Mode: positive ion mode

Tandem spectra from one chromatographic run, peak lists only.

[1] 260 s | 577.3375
mz	rel_int
577.3397	100
575.3243	21
574.3279	15
574.8302	14
199.1300	7
133.0872	6
87.0422	6
548.8406	6
566.8343	6
565.8251	5
195.1387	4
498.2972	4
277.2158	4
498.8110	4
89.0592	4
239.1689	3
410.2325	3
463.2727	3

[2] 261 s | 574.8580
mz	rel_int
573.3158	100
239.1672	92
573.3555	89
199.1320	81
478.2753	67
548.3416	67
321.2394	66
89.0592	48
498.7961	47
565.8232	47
572.3160	45
133.0876	43
498.2831	40
572.3476	38
367.2133	35
177.1110	34
189.0406	33
572.7766	32

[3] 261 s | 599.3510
mz	rel_int
599.3485	100
596.3463	28
597.3416	19
596.8430	16
199.1327	10
597.2949	8
89.0577	6
570.8654	5
570.3445	5
277.2154	4
239.1658	4
597.8372	4
321.2465	4
295.2311	3
520.3044	3
133.0869	3
353.2240	3
508.7934	3

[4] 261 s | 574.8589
mz	rel_int
199.1297	100
133.0841	80
277.2214	72
573.3494	69
573.3157	66
486.2715	65
239.1687	62
145.0881	55
558.2970	44
398.2174	40
466.2477	40
509.3166	39
571.3492	37
572.3109	37
437.2669	35
163.1119	34
493.2630	34
340.2513	33

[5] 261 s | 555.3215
mz	rel_int
555.3238	100
552.3171	55
552.8156	25
553.3223	24
199.1313	24
177.1131	11
184.0738	10
537.3395	10
239.1621	9
89.0605	8
277.2108	7
526.8204	6
200.1357	6
321.2431	6
553.8066	6
449.2356	6
99.0787	6
450.2419	5

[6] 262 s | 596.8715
mz	rel_int
239.1612	100
520.3069	95
595.3428	94
199.1339	85
277.2173	56
321.2427	55
89.0625	49
133.0842	48
508.7989	44
520.8068	43
508.2779	42
560.3375	39
537.2988	37
209.1165	35
379.2045	35
593.3582	34
561.3441	34
173.1171	33

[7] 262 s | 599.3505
mz	rel_int
599.3487	100
596.3412	39
596.8524	25
597.3360	15
199.1338	12
277.2181	8
321.2404	6
239.1663	6
570.3557	6
500.7899	5
133.0867	5
597.8408	5
500.2853	5
508.7852	4
520.3102	3
200.1365	3
339.2539	3
295.2315	3

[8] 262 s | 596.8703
mz	rel_int
199.1335	100
595.3430	59
239.1624	39
89.0593	36
277.2141	23
594.3309	21
240.1640	20
593.3317	19
99.0457	16
500.2887	16
177.1076	16
508.2902	16
379.2142	15
520.8060	15
498.3027	14
578.3370	14
133.0788	13
207.0530	13

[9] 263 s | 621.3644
mz	rel_int
621.3632	100
540.0048	38
618.3533	28
477.9929	19
393.9669	18
618.8622	17
619.3602	16
245.9371	14
558.0148	14
247.9319	12
331.9523	12
413.9745	10
289.9414	9
269.9360	9
311.9450	8
199.1312	7
274.9313	7
239.1633	7

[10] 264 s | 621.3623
mz	rel_int
621.3635	100
540.0048	44
618.3554	27
477.9888	25
558.0142	21
618.8609	18
619.3618	18
393.9680	17
455.9863	12
475.9951	12
331.9543	12
289.9431	11
413.9747	11
287.9472	10
245.9373	10
246.9210	10
269.9345	9
351.9605	9

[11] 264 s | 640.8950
mz	rel_int
199.1315	100
639.3666	59
277.2179	35
239.1640	33
564.8231	31
631.3551	30
89.0571	29
109.1025	28
544.3091	27
614.3718	26
99.0785	25
321.2457	25
564.3470	24
623.3770	23
137.0941	22
638.3918	20
625.3292	20
637.3574	20

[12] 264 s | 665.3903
mz	rel_int
665.3908	100
662.3868	43
662.8839	27
663.3961	16
89.0576	11
277.2160	10
586.3541	8
177.1167	7
239.1621	7
199.1324	7
636.8832	7
663.8740	6
207.0537	6
133.0867	6
662.3156	6
566.3275	6
587.3401	6
481.2619	5

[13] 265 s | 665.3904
mz	rel_int
665.3913	100
662.3798	37
662.8817	25
663.3911	17
663.3358	11
636.3883	9
566.3307	8
586.8439	8
199.1333	8
133.0842	7
663.8835	5
636.8929	5
239.1655	5
321.2453	4
566.8278	4
586.3388	4
277.2118	4
339.2424	3

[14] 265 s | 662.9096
mz	rel_int
199.1311	100
661.3730	92
239.1622	68
339.2511	61
109.1024	60
277.2156	48
133.0852	47
566.3318	44
660.3873	44
586.8456	41
636.3957	41
135.1137	40
349.2089	39
637.4160	39
89.0580	37
323.1771	36
625.3337	34
177.1107	34

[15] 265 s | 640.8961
mz	rel_int
639.3624	100
133.0840	81
239.1631	75
199.1354	59
321.2443	59
339.2540	58
564.3309	52
639.3201	47
564.8303	44
544.3094	43
638.3224	38
240.1704	36
277.2165	36
614.3670	36
544.8264	36
637.3423	34
637.4246	33
135.1156	32

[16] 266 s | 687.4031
mz	rel_int
687.4022	100
684.3939	23
684.9095	19
239.1644	10
685.4313	8
608.3591	7
199.1335	6
321.2409	6
685.3909	6
277.2155	6
608.8593	5
133.0853	5
658.4061	4
588.3383	4
215.1272	4
339.2570	4
685.8796	4
589.3428	3

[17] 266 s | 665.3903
mz	rel_int
665.3917	100
662.8853	28
662.3806	27
663.3894	25
133.0871	10
199.1308	10
566.8350	10
89.0608	8
177.1086	8
663.8677	8
277.2205	6
239.1620	6
586.8375	6
339.2565	5
581.3226	5
207.0551	4
586.3774	4
609.3496	4

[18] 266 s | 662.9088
mz	rel_int
659.3943	100
661.4014	92
199.1311	72
321.2420	68
661.3535	61
339.2485	57
586.8475	56
89.0592	48
660.3647	46
200.1288	45
379.2090	45
125.0981	41
239.1660	41
636.3834	41
566.3240	39
133.0838	39
213.1114	39
219.1305	39

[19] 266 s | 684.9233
mz	rel_int
239.1638	100
199.1348	78
683.3835	55
683.3470	46
89.0618	42
585.3398	39
609.3593	38
133.0822	34
143.1037	30
682.4275	29
608.8539	28
683.3056	28
588.3362	27
481.2572	26
537.2830	26
669.3826	25
672.3534	24
625.3425	24

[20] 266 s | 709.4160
mz	rel_int
709.4165	100
706.9110	27
706.4034	25
707.4277	18
199.1307	10
630.8840	6
133.0840	6
239.1681	6
221.1386	5
321.2368	5
184.0709	5
365.1511	5
177.1117	5
149.0954	4
581.3200	4
249.1868	4
357.2001	4
680.4360	4

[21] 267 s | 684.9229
mz	rel_int
339.2485	100
684.9155	87
199.1312	67
683.3554	60
321.2465	56
605.8753	54
133.0853	50
588.3273	45
239.1660	41
99.0824	37
683.3179	35
683.3997	35
349.1811	32
609.3568	29
681.4040	28
608.8685	28
109.1020	27
658.3994	27

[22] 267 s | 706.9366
mz	rel_int
703.4232	100
199.1325	84
705.4034	56
680.4083	50
184.0714	47
630.8760	45
278.2241	44
697.3844	43
704.4493	43
493.2595	42
704.3532	39
89.0592	38
680.9158	38
613.3382	37
630.3671	37
378.1673	37
705.3164	35
393.2115	33

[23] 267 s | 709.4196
mz	rel_int
709.4161	100
706.4037	27
706.9146	21
707.4308	17
199.1338	12
610.3627	10
133.0839	9
277.2138	7
610.8533	7
321.2421	7
680.4202	7
434.2486	6
89.0625	6
630.3565	6
339.2529	6
618.8597	5
630.8793	5
705.4440	5

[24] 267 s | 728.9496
mz	rel_int
728.9455	100
727.4287	41
359.2132	34
239.1663	33
726.4315	31
653.3715	31
99.0804	29
726.4788	29
203.1125	27
725.4373	27
384.1110	27
423.2182	27
137.1041	26
709.4676	26
199.1320	24
445.2591	23
167.0784	22
719.4074	22

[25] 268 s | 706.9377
mz	rel_int
705.4366	100
704.4056	59
705.3636	55
703.4200	47
542.3009	40
251.0895	37
630.3751	33
166.0904	32
133.0943	28
177.1256	28
328.1516	27
680.9041	27
703.2861	27
253.0822	26
137.1002	25
680.4089	24
696.0407	24
207.1320	22

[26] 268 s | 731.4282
mz	rel_int
731.4323	100
728.4303	52
728.9479	25
729.4557	25
729.4260	20
652.8896	12
239.1683	12
321.2388	11
233.1157	11
133.0865	11
199.1339	10
729.3596	9
652.3718	9
177.1111	8
497.2614	8
711.4348	8
358.1499	7
702.9302	7

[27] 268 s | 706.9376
mz	rel_int
705.4344	100
133.0852	94
704.4069	82
321.2491	61
705.3723	50
703.4213	49
177.1081	42
269.1362	39
171.0963	37
215.1173	37
669.3648	37
89.0610	36
349.1933	35
626.3287	35
365.1616	34
270.1143	33
178.0558	32
335.2219	32

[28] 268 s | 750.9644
mz	rel_int
199.1330	100
747.4056	92
747.4489	87
89.0585	79
748.4946	66
239.1661	59
749.4409	59
322.2422	55
184.0677	52
278.2074	51
748.8949	45
749.3904	42
391.2430	42
421.1957	42
674.3906	41
723.4170	41
730.3989	41
654.2456	40

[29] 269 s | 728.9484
mz	rel_int
727.4002	100
725.3843	77
199.1315	74
725.4733	72
632.3683	71
728.9381	67
111.0789	65
215.1273	59
296.1571	56
409.2194	56
691.4399	56
715.4317	56
277.1430	55
377.2020	51
189.0430	50
265.1703	50
702.4234	49
239.1640	45

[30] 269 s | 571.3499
mz	rel_int
571.3430	100
569.3260	34
568.3389	19
568.8090	12
215.1308	11
209.1609	9
343.1855	8
157.1190	8
195.1376	8
569.8380	8
257.1765	8
125.0945	8
369.1922	8
107.0835	8
333.2065	7
567.8259	7
171.1022	7
180.1118	7

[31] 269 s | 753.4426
mz	rel_int
753.4337	100
750.9705	38
750.4184	35
133.0869	33
751.4111	26
751.4744	24
339.2462	20
184.0740	14
207.1036	14
309.2388	13
202.0829	13
750.9178	12
307.1538	12
321.2436	11
325.1127	11
343.2146	10
367.1699	10
405.2549	10

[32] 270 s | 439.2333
mz	rel_int
439.2330	100
436.2755	11
233.1396	11
246.1473	10
294.1128	10
423.2354	9
139.1125	8
423.1410	8
325.2458	8
123.1163	7
385.1958	7
420.2859	7
201.1273	7
328.8485	6
247.1632	6
312.1327	6
437.2427	6
379.1167	6

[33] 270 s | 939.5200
mz	rel_int
939.5137	100
937.5645	21
935.5406	17
936.5764	7
157.0965	7
184.0715	7
215.1234	7
936.5385	7
937.4248	6
445.2332	6
153.0511	5
258.1118	5
303.1811	5
829.3291	5
443.2751	5
603.2917	5
335.0759	5
627.3021	5

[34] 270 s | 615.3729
mz	rel_int
615.3701	100
613.3290	34
612.3428	16
89.0677	12
612.3136	12
612.8087	8
576.1747	8
611.8371	8
153.0920	7
149.0970	7
493.2675	7
561.2446	7
133.0838	7
396.2818	7
155.1105	6
415.2324	6
613.2712	6
147.0841	6

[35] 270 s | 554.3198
mz	rel_int
551.3176	100
554.3128	80
552.3248	53
133.0852	50
552.2764	38
551.8071	30
163.0763	28
177.1108	28
215.1341	24
327.2090	24
169.1209	17
525.8207	17
143.1032	17
501.3120	17
534.8260	17
127.0754	16
125.0949	16
175.1068	16

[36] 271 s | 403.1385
mz	rel_int
403.1406	100
373.0925	52
374.0956	19
355.0813	11
333.2706	9
327.0805	9
106.0847	8
388.1160	7
343.3438	7
383.2411	7
401.2176	6
358.0683	6
358.1119	6
183.0237	6
143.0907	6
351.3050	6
119.0864	6
252.0237	6

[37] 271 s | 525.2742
mz	rel_int
215.1259	100
523.2802	82
133.0893	70
523.3296	67
522.2726	65
522.3366	62
95.0437	36
143.1095	32
157.1177	30
217.1480	30
121.0697	28
89.0617	27
221.1410	27
309.1766	27
491.3047	26
522.7627	26
165.0956	24
199.1235	24

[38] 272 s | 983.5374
mz	rel_int
983.5386	100
979.5866	27
981.6164	18
981.5341	16
215.1261	11
479.2223	7
477.2610	7
529.3482	7
446.1746	7
552.3070	6
981.3130	6
221.1315	6
603.3483	6
599.2604	6
388.7527	5
713.3691	5
323.1843	5
398.2798	5

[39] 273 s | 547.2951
mz	rel_int
547.2930	100
545.3403	75
544.2881	57
545.3059	49
215.1284	41
133.0827	29
177.1113	26
347.2136	24
393.2023	23
544.7835	22
189.1125	19
353.2008	17
199.1384	16
308.1249	16
511.3254	16
169.1249	16
143.1162	14
97.1021	14

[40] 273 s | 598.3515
mz	rel_int
595.3416	100
596.3246	49
595.8340	40
199.1299	26
595.2939	26
596.3932	25
335.2258	22
596.8206	22
221.1238	21
594.8439	20
293.2066	17
133.0894	17
326.2015	16
561.3749	16
89.0597	15
199.0958	15
275.0817	15
277.1149	14

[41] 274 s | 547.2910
mz	rel_int
547.2926	100
215.1280	50
545.3488	35
544.2850	31
545.2947	26
171.1012	13
391.2225	12
544.3250	12
259.1523	12
544.3566	11
347.1960	11
301.1790	10
527.3235	9
537.3036	9
135.0789	9
527.2906	9
517.8143	8
536.2591	8

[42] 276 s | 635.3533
mz	rel_int
635.3463	100
633.3677	67
215.1258	56
632.3380	53
632.8635	34
199.1337	21
189.1141	20
216.1297	20
133.0854	18
245.1380	14
89.0566	12
227.1208	11
251.0783	11
125.0991	10
127.0714	9
265.1544	9
149.0965	9
306.1866	9

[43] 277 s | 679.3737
mz	rel_int
679.3744	100
215.1302	58
677.3959	51
676.3693	47
676.8678	32
89.0595	16
133.0837	15
675.8876	15
259.1505	13
659.3474	12
125.0973	11
199.1367	11
121.0809	11
175.1115	9
145.0847	9
661.8903	9
437.2429	9
643.3491	8

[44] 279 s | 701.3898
mz	rel_int
701.3893	100
699.3958	53
215.1261	44
698.3784	25
698.8765	24
697.8965	15
608.3758	12
89.0621	12
171.1373	12
388.1430	11
199.1291	11
393.2097	11
493.1676	11
563.8419	10
389.1529	10
596.3401	10
689.3882	10
133.0845	10

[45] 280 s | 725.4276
mz	rel_int
725.4323	100
723.3971	36
723.8964	29
722.4124	21
721.9202	13
215.1304	12
133.0859	10
184.0752	9
722.9237	8
199.1362	8
629.3664	8
89.0607	7
239.1696	7
429.2516	6
216.1304	6
339.2050	6
271.1543	6
383.3225	6

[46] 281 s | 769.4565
mz	rel_int
769.4576	100
767.4296	16
766.4379	9
215.1301	9
767.9232	7
451.2599	6
765.4428	6
216.1317	6
123.1153	5
485.2965	5
321.2400	5
337.2470	5
239.0977	5
766.8804	5
713.3970	5
383.2104	4
460.2513	4
251.1718	4

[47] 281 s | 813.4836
mz	rel_int
813.4797	100
811.4561	14
809.4825	8
810.4722	7
215.1233	7
809.4320	6
811.9417	5
137.1049	4
165.0904	4
703.7929	4
810.9152	4
721.3506	4
793.4158	4
274.2794	4
403.2550	4
389.2333	4
453.2382	4
575.2826	3

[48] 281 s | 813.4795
mz	rel_int
813.4788	100
215.1317	5
89.0580	5
809.9686	5
199.1366	4
201.1119	4
337.2480	4
811.4293	4
149.0898	3
551.2633	3
295.1201	3
809.4778	3
810.4468	3
792.4488	3
810.3983	3
811.2446	3
544.8096	3
502.3077	3

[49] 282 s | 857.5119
mz	rel_int
857.5082	100
853.5507	11
854.4654	8
215.1277	7
855.4827	7
836.5052	6
90.0469	5
507.3034	5
391.1539	5
663.3249	5
249.1907	5
186.0878	5
353.1981	5
853.4598	5
419.2758	4
424.2940	4
819.7270	4
233.0821	4

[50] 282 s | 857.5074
mz	rel_int
857.5103	100
855.4738	8
855.4263	5
337.2349	5
133.0854	5
853.5463	4
201.1655	3
844.4322	3
853.5043	3
525.3107	3
660.7098	3
713.3750	3
519.0721	3
544.3320	3
454.7776	3
751.4283	3
778.4003	3
534.1000	3

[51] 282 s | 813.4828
mz	rel_int
813.4838	100
796.3975	7
89.0591	6
811.4247	6
810.4509	6
215.1283	5
809.5244	5
669.3751	5
582.2361	5
795.6655	4
271.1538	4
809.4305	4
498.2943	4
811.9307	4
79.0604	4
343.1728	4
407.1727	4
184.0692	4

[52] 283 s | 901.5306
mz	rel_int
901.5366	100
215.1301	7
897.5257	5
199.1277	5
611.3196	4
898.5747	4
899.4993	4
881.5891	4
461.2969	4
314.1457	3
898.4926	3
897.6182	3
492.2611	3
439.1678	3
884.5196	3
133.0860	3
171.1583	3
409.1960	3

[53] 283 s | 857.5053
mz	rel_int
857.5052	100
855.4548	8
855.5146	8
172.1394	7
854.4733	6
853.9229	5
853.5413	4
184.0736	4
701.2827	4
852.5620	4
827.5035	4
209.1528	4
226.1481	4
353.6915	4
183.1216	3
525.3313	3
215.1266	3
131.0732	3

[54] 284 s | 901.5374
mz	rel_int
901.5341	100
171.1392	10
177.1122	7
897.5346	6
525.2837	6
899.5306	6
317.1674	5
89.0584	5
449.2469	5
133.0836	4
769.4203	4
897.5991	4
173.1398	4
271.1214	4
125.1020	4
127.1069	4
199.1337	4
545.3925	4

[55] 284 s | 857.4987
mz	rel_int
857.5078	100
855.4629	8
854.4971	7
853.5290	7
201.1603	5
184.0792	5
506.0712	5
215.1222	5
853.4839	5
853.9733	5
187.0383	4
190.1117	4
360.1541	4
503.3290	4
211.0664	4
302.1721	4
798.4310	4
131.0849	4

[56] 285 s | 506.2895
mz	rel_int
506.2879	100
171.1378	47
503.2777	37
503.3322	28
504.3573	24
504.3005	21
503.7826	16
133.0885	15
177.1094	12
503.1931	12
89.0620	10
135.1180	9
149.0972	7
203.1173	6
486.3235	6
425.7576	6
127.1096	5
191.1047	5

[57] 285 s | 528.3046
mz	rel_int
528.3004	100
171.1406	36
525.8048	23
525.2906	23
526.2887	21
89.0602	19
125.0949	14
167.1062	13
199.1297	12
321.2463	10
525.2354	10
309.2245	10
433.2548	9
127.1171	9
366.0963	8
453.1865	8
177.1136	7
183.1226	7

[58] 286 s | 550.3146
mz	rel_int
550.3125	100
171.1380	41
547.3534	41
547.3142	35
547.8079	23
548.3693	18
89.0605	17
548.3129	17
133.0875	14
215.1261	9
199.1329	8
247.1233	7
177.1092	7
81.0689	7
287.2050	7
473.2676	6
331.1652	5
191.1085	5

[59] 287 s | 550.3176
mz	rel_int
550.3166	100
171.1370	44
547.3713	43
547.3040	31
548.3707	22
548.3180	22
133.0853	14
547.8055	12
172.1409	9
537.2930	8
450.2848	7
291.1560	6
319.1847	6
89.0582	6
333.1642	6
215.1266	5
177.1093	5
434.2962	5

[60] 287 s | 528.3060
mz	rel_int
528.2997	100
171.1405	58
525.2952	42
525.7970	24
133.0851	19
177.1055	12
215.1289	11
526.3091	11
323.2532	10
89.0614	9
371.1986	9
477.3301	8
239.1569	8
147.1159	8
95.0866	7
517.2581	7
221.1840	7
159.1185	7
